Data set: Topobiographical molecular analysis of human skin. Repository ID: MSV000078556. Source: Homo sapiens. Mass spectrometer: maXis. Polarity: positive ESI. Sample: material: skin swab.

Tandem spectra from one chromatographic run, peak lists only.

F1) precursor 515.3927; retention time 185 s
93.069:9 143.015:88 154.059:10 161.027:13 172.115:10 173.021:11 329.212:100 330.214:20 431.708:10 473.114:16

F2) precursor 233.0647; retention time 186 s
95.047:46 137.095:38 143.996:59 151.107:40 155.068:43 173.080:44 181.084:40 189.999:40 197.191:40 217.107:100

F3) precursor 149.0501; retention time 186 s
105.033:100 106.033:8 107.053:10 132.004:8

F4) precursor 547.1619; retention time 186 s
181.047:24 232.095:7 233.079:14 256.968:7 262.154:6 337.103:100 338.106:17 343.104:10 372.190:6 520.917:9

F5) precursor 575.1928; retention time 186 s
127.034:10 163.073:16 233.080:28 261.112:11 317.038:10 337.108:23 365.132:100 366.141:41 428.105:11 459.151:13

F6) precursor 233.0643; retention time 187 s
119.974:50 160.992:52 173.076:55 175.109:55 198.134:61 209.025:57 217.105:100 230.927:52 231.100:55 231.205:52

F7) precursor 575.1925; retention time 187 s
234.077:15 247.080:10 261.109:13 317.056:11 329.214:11 337.100:24 365.136:100 366.139:28 367.146:12 573.498:11

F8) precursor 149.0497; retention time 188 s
105.033:100 106.035:15 110.013:9 116.053:8 129.000:8 130.954:9 131.068:9 131.086:10 132.004:18 147.078:17

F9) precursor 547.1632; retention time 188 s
181.047:33 233.078:8 265.114:9 337.103:100 338.107:13 339.105:9 343.100:9 345.093:8 397.095:7 476.155:8

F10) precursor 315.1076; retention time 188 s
105.034:44 106.035:9 107.050:12 108.051:14 139.111:7 149.058:100 150.063:24 191.101:11 233.086:7 290.281:8

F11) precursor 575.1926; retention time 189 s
233.077:6 234.080:6 261.107:12 337.105:23 365.133:100 365.213:14 366.138:30 385.228:6 395.140:7 522.316:6

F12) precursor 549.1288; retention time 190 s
181.049:10 183.051:6 233.078:16 267.161:8 337.104:100 338.020:7 338.105:16 339.108:6 365.129:11 547.235:16

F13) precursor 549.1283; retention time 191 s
107.008:4 151.034:3 233.075:10 245.931:3 284.189:5 289.266:3 337.102:100 338.109:19 339.106:7 546.164:4

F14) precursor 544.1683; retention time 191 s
149.057:12 181.047:73 182.052:13 185.080:25 199.058:11 233.073:24 269.245:9 337.103:100 338.110:11 343.105:22

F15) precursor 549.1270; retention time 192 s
187.094:3 233.075:17 234.081:5 337.103:100 338.107:24 355.111:4 366.210:3 378.831:3 534.136:4 547.244:9

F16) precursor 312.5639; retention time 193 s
105.032:16 107.049:9 121.104:8 129.088:8 149.058:100 150.061:8 212.065:9 253.248:12 294.169:8 301.071:8

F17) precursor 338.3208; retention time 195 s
100.108:68 111.077:90 121.100:68 138.137:68 163.147:100 182.150:71 217.165:71 321.336:74 332.213:71 334.741:77

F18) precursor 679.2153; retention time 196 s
131.091:6 149.060:8 163.072:10 261.958:6 337.102:54 338.106:11 365.134:100 366.134:19 367.133:13 367.205:9

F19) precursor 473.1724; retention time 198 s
93.067:12 116.051:31 172.114:100 174.110:16 218.104:12 233.075:18 337.106:15 346.020:13 435.882:12 453.159:13

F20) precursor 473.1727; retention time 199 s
116.054:25 172.114:100 173.118:24 261.109:9 337.088:14 337.114:12 373.030:9 384.124:8 406.170:8 439.127:9

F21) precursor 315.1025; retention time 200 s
105.031:19 137.062:6 149.058:100 149.094:8 150.061:16 150.973:6 209.140:6 313.164:14 313.269:7 313.293:6

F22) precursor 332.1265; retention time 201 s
105.032:30 106.037:6 149.058:100 150.063:18 151.068:4 157.070:4 172.117:4 191.176:5 215.069:4 307.141:4

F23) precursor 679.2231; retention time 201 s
312.126:5 331.103:5 337.103:49 338.104:8 365.134:100 366.140:38 498.981:4 508.118:5 511.791:4 563.982:6

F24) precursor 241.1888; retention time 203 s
105.033:57 113.131:63 121.061:56 123.118:64 147.078:56 163.073:100 221.227:71 239.089:54 239.122:59 239.234:60

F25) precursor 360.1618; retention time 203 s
105.032:40 116.053:11 163.074:100 164.075:16 174.100:4 241.842:3 281.177:3 284.943:4 321.144:3 331.215:4

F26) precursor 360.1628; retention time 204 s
105.032:43 106.036:5 116.051:7 163.074:100 164.077:15 222.068:3 228.135:3 296.195:3 297.049:3 319.079:5

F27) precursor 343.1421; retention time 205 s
105.032:23 106.036:3 163.074:100 164.077:15 165.119:3 170.053:3 181.070:3 290.112:3 304.006:3 341.270:5

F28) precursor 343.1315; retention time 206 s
105.033:72 106.035:8 143.095:8 161.981:7 163.074:100 164.077:28 165.086:12 216.161:7 247.086:7 254.073:7

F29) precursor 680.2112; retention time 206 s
107.054:4 217.104:4 243.093:5 337.103:44 338.106:13 365.134:100 365.203:5 366.136:12 367.141:9 369.200:6

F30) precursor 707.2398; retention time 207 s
134.069:7 163.071:11 195.047:7 269.078:8 345.089:7 365.133:100 366.137:28 399.138:7 559.585:7 699.431:9

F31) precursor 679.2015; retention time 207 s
133.088:3 198.012:4 237.028:4 337.103:39 338.104:11 339.104:3 365.133:100 366.136:23 367.137:5 415.265:3

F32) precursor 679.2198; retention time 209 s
204.039:4 259.056:3 261.111:4 337.105:64 338.105:25 359.212:3 365.135:100 366.138:21 367.140:9 506.167:4

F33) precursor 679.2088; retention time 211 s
163.076:8 261.108:6 335.113:5 337.104:65 338.106:17 365.135:100 366.136:37 367.138:9 367.205:5 450.033:6

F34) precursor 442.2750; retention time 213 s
103.073:31 129.089:81 133.085:51 147.099:100 167.071:41 173.074:29 261.871:35 315.169:33 425.272:42 434.182:31

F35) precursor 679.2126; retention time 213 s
164.075:5 257.896:5 313.205:6 337.104:62 338.108:15 365.135:100 366.137:32 460.165:5 490.051:5 641.221:7

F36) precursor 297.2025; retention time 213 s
103.073:10 121.102:14 149.131:10 177.128:14 239.235:22 241.156:34 242.162:15 257.245:100 275.257:23 276.129:12

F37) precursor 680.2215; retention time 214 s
216.123:4 266.031:5 337.103:51 338.107:8 339.112:4 365.134:100 366.139:21 385.115:4 467.088:5 497.278:4

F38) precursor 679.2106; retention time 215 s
171.104:4 337.102:31 338.108:10 365.029:4 365.133:100 366.136:28 367.142:10 419.102:4 579.599:3 677.226:4

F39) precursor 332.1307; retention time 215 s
105.034:33 106.033:4 119.015:3 149.058:100 150.061:12 151.062:5 167.022:4 196.970:4 231.175:4 321.222:4

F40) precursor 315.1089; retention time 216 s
105.032:21 111.119:3 133.067:6 143.095:3 145.119:3 149.058:100 150.026:4 150.062:21 241.206:3 292.021:4

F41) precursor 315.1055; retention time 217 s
105.032:46 106.037:6 142.948:7 149.030:6 149.058:100 150.061:15 164.040:6 188.961:6 227.175:6 257.245:6

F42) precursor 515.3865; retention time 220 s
143.015:60 329.212:100 330.214:38 347.223:13 348.230:13 455.138:13 455.231:19 475.110:14 497.211:14 513.379:13

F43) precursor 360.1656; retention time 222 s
105.033:41 106.034:8 116.051:8 163.025:5 163.075:100 164.077:13 165.068:4 287.052:4 307.221:4 314.230:5

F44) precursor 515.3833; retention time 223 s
143.015:100 144.020:11 161.023:11 219.075:14 281.106:11 329.213:52 330.215:41 331.217:11 497.212:17 513.381:18

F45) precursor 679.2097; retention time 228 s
150.073:6 151.095:6 337.104:69 338.104:14 363.180:6 365.134:100 366.137:47 367.141:8 432.266:6 503.616:6

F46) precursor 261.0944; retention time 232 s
105.035:81 107.084:100 161.056:96 171.008:74 199.127:74 201.164:85 207.134:89 214.033:81 257.029:74 259.223:85

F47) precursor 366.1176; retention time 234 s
101.023:100 109.104:88 135.045:92 135.996:81 136.930:77 233.108:81 307.116:96 316.186:85 323.067:85 346.239:81

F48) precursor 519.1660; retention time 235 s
143.017:60 144.018:86 145.008:38 173.118:32 237.217:49 329.214:35 330.217:100 331.235:36 337.102:46 451.996:33

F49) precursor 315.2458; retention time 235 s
105.032:44 149.058:100 150.060:23 169.113:6 212.198:43 213.205:6 240.129:6 257.245:7 263.230:6 265.114:6

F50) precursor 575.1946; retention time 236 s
216.038:8 233.059:8 261.110:44 262.108:8 285.279:8 337.102:100 338.106:16 365.133:11 367.052:7 551.156:8

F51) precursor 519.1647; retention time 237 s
105.032:66 116.051:100 144.019:95 172.114:66 321.168:66 329.206:82 331.132:57 331.210:70 341.229:57 380.257:57

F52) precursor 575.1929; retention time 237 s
225.187:4 242.142:4 261.108:35 262.108:11 337.103:100 337.194:5 338.107:12 339.109:5 359.127:4 365.139:7

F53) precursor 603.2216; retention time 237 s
157.097:6 159.119:5 261.107:33 262.116:11 337.107:7 339.209:6 365.134:100 366.141:27 367.145:8 565.522:6

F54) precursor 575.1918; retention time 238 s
227.124:6 233.077:5 233.135:5 261.109:47 262.114:12 337.102:100 337.198:8 338.104:31 365.137:18 369.055:5

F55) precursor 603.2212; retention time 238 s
105.035:7 179.078:5 261.108:22 262.108:11 350.089:5 365.134:100 366.137:13 367.145:7 375.137:6 439.113:7

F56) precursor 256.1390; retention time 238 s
105.033:25 115.075:6 123.044:9 129.129:6 145.119:7 163.074:100 164.076:17 185.141:6 195.135:6 215.204:8

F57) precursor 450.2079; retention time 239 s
111.041:5 127.071:4 155.069:13 173.079:4 389.180:3 390.184:3 433.205:100 434.209:21 435.211:7

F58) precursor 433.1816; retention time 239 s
101.059:25 111.043:53 113.059:24 155.069:100 173.074:37 217.104:21 227.126:31 345.148:28 389.178:49 390.182:22

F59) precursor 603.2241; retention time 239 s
123.077:7 130.157:7 261.107:14 330.980:7 364.223:8 365.132:100 366.137:23 367.146:7 406.159:7 601.242:17

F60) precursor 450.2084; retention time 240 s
111.042:6 155.069:10 173.080:3 389.178:3 433.206:100 434.209:23 435.208:4
